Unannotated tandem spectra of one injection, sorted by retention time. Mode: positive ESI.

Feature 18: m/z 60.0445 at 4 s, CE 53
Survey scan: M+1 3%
MINOR (below 10%): 58.266,56.533,51.971. DOMINANT (above 30% of base peak): 60.045.

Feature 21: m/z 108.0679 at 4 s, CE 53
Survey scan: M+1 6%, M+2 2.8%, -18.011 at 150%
DOMINANT (above 30% of base peak): 99.386,84.901,61.124,51.226,50.961.

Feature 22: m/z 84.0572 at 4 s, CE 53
DOMINANT (above 30% of base peak): 74.082,56.050.

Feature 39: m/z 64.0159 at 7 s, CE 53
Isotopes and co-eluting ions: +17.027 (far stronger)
DOMINANT (above 30% of base peak): 53.163.

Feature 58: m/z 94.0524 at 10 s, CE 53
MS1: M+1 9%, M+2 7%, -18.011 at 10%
DOMINANT (above 30% of base peak): 86.674,81.322,67.682,57.310,54.034,51.611.

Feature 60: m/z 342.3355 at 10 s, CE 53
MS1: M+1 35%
DOMINANT (above 30% of base peak): 342.335,289.223,283.264,141.165,82.957,59.898.

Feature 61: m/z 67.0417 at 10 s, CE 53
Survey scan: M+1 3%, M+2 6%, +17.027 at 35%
DOMINANT (above 30% of base peak): 67.042,64.097,58.268.

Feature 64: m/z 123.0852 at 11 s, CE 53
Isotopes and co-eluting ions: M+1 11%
MINOR (below 10%): 89.967. INTERMEDIATE (10-30%): 96.075,95.069,95.060,80.050,80.033,78.034. DOMINANT (above 30% of base peak): 123.086.

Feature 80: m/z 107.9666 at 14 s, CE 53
DOMINANT (above 30% of base peak): 68.090,54.972,52.931,51.062,50.961.

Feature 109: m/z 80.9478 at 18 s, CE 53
MINOR (below 10%): 62.991. INTERMEDIATE (10-30%): 53.998. DOMINANT (above 30% of base peak): 54.034.

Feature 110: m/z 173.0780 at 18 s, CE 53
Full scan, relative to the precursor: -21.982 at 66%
DOMINANT (above 30% of base peak): 165.141,91.952,86.097,70.059.

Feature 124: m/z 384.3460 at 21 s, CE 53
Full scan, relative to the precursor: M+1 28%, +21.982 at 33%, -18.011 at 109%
DOMINANT (above 30% of base peak): 220.078,119.132,91.950,57.929.

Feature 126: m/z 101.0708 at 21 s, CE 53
MINOR (below 10%): 53.919. INTERMEDIATE (10-30%): 59.032. DOMINANT (above 30% of base peak): 60.045.

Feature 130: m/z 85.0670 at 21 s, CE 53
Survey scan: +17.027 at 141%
DOMINANT (above 30% of base peak): 74.988,73.847,69.613,59.818,54.409.

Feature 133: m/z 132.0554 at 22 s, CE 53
INTERMEDIATE (10-30%): 124.659,107.302,84.125,64.890,61.337,57.863,50.869. DOMINANT (above 30% of base peak): 86.097.

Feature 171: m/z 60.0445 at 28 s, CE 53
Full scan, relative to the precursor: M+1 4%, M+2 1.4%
MINOR (below 10%): 53.996,50.143. DOMINANT (above 30% of base peak): 60.045.

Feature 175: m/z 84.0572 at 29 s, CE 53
DOMINANT (above 30% of base peak): 72.029,56.050.

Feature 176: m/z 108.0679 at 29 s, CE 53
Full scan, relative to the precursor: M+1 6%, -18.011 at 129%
DOMINANT (above 30% of base peak): 75.889,72.971,56.020,51.081.

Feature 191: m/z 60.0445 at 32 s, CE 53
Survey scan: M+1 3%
DOMINANT (above 30% of base peak): 55.804.

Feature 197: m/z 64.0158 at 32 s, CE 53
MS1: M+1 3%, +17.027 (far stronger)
DOMINANT (above 30% of base peak): 61.054.

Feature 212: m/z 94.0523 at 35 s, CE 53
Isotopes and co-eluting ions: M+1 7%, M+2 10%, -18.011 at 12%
DOMINANT (above 30% of base peak): 94.065.

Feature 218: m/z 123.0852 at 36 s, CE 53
INTERMEDIATE (10-30%): 113.847,97.068,50.013. DOMINANT (above 30% of base peak): 123.086.

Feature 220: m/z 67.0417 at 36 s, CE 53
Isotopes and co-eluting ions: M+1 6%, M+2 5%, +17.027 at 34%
DOMINANT (above 30% of base peak): 63.962,55.404.

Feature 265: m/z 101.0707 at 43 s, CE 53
MINOR (below 10%): 101.074. INTERMEDIATE (10-30%): 58.029. DOMINANT (above 30% of base peak): 60.045.

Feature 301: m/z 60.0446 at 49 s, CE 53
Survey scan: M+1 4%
MINOR (below 10%): 57.333. DOMINANT (above 30% of base peak): 60.045.

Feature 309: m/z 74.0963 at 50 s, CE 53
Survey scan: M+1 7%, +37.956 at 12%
MINOR (below 10%): 69.726,68.362,59.571,59.065,51.404. DOMINANT (above 30% of base peak): 74.097.

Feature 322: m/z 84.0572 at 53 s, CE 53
DOMINANT (above 30% of base peak): 56.050,54.652,50.083.

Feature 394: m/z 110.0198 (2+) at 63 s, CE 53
DOMINANT (above 30% of base peak): 94.904,94.139,93.661,82.065,56.082,54.376,53.073.

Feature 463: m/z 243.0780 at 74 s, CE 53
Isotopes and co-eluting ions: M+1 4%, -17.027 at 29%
DOMINANT (above 30% of base peak): 233.859,188.082,180.050,143.082,142.074,129.067,116.058,115.942,102.079,92.000,89.048,74.992,53.956.

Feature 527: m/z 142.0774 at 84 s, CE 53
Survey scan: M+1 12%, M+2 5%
INTERMEDIATE (10-30%): 91.952. DOMINANT (above 30% of base peak): 142.078,115.055.

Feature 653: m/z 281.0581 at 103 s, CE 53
DOMINANT (above 30% of base peak): 269.834,240.079,141.070,101.047,82.876,55.018.

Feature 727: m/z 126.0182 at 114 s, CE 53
MINOR (below 10%): 100.003,70.065. INTERMEDIATE (10-30%): 98.060,91.050. DOMINANT (above 30% of base peak): 126.019,90.042.

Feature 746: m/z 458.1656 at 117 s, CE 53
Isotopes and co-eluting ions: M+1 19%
INTERMEDIATE (10-30%): 226.082,209.054,181.060,153.070,116.062,95.037,55.976. DOMINANT (above 30% of base peak): 127.013,91.951.

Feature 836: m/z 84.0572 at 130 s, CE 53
INTERMEDIATE (10-30%): 54.080. DOMINANT (above 30% of base peak): 74.960,56.050.

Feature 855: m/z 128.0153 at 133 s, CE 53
INTERMEDIATE (10-30%): 91.050. DOMINANT (above 30% of base peak): 128.016,102.047,90.042,78.047.

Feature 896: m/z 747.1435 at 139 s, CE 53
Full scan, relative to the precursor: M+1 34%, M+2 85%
MINOR (below 10%): 723.029,328.027,224.084,207.058,179.063,165.011,163.032,152.063,141.010,129.071,128.063,116.063,115.055,91.954,91.948,89.039,67.055. DOMINANT (above 30% of base peak): 125.016.

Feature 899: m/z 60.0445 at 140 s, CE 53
MINOR (below 10%): 53.957. DOMINANT (above 30% of base peak): 60.045.

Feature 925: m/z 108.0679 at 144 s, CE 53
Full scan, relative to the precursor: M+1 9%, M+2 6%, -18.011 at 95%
DOMINANT (above 30% of base peak): 99.052,94.956,91.225,79.569,72.650,68.180,56.314,52.106.

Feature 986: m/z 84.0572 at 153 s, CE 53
INTERMEDIATE (10-30%): 63.213,55.591. DOMINANT (above 30% of base peak): 56.050.

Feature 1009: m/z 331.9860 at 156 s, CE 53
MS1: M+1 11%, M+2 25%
INTERMEDIATE (10-30%): 331.986,323.004,279.190,276.249,193.954,157.065,144.917,72.875. DOMINANT (above 30% of base peak): 184.052,129.070,128.063.

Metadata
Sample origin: Rattus norvegicus
MS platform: Thermo Q Exactive Orbitrap
Study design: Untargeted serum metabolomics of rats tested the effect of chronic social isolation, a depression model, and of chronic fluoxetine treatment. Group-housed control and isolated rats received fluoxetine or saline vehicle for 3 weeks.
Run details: health: chronic social isolation (depression model); treatment: vehicle (saline); time: 3 weeks treatment; material: serum; group: Chronic social isolation
Data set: Potential serum metabolite markers and predictive features of depressive-like behavior and effective fluoxetine treatment in chronically socially isolated rats
Accession: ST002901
